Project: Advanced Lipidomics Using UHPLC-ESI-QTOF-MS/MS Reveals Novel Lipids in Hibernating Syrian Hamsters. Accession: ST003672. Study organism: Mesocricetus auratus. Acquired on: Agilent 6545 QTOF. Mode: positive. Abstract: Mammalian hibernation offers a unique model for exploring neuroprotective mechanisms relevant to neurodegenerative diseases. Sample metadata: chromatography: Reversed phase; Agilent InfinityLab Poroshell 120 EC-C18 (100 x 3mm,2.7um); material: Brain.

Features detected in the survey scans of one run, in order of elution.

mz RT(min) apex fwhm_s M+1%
435.266 3.69 9.3e2 25 -
776.543 3.69 6.0e2 15 -
387.325 3.69 5.2e2 5 -
364.342 3.69 5.1e2 29 -
836.593 3.69 4.6e2 28 -
435.379 3.69 4.3e2 44 -
608.391 3.71 1.4e3 8 -
906.569 3.71 5.7e2 31 66
585.476 3.71 4.9e2 29 -
409.371 3.71 4.0e2 43 -
646.407 3.72 8.6e2 4 -
590.389 3.72 7.8e2 6 -
550.349 3.72 7.8e2 3 -
532.340 3.72 6.4e2 3 -
339.298 3.72 5.4e2 6 -
534.354 3.72 5.3e2 7 -
870.509 3.72 3.9e2 13 -
175.148 3.72 1.2e3 3 -
226.180 3.72 1.2e3 5 -
424.282 3.72 1.1e3 4 -
211.169 3.72 1.1e3 3 -
227.211 3.72 9.5e2 4 -
270.243 3.72 7.3e2 3 -
431.391 3.72 6.9e2 25 -
428.375 3.72 5.7e2 11 -
804.536 3.72 5.6e2 59 -
193.158 3.74 1.4e3 4 -
250.177 3.74 7.3e2 3 -
830.517 3.74 4.3e2 5 -
722.508 3.74 3.8e2 20 -
371.101 3.76 7.7e2 4 -
848.525 3.76 5.1e2 8 -
840.559 3.76 4.9e2 46 -
774.528 3.76 4.7e2 47 -
363.309 3.76 4.7e2 24 -
309.290 3.76 3.8e2 4 -
564.364 3.78 7.7e2 7 -
415.361 3.78 4.3e2 3 -
214.253 3.78 3.8e2 6 -
788.542 3.79 1.2e3 5 -
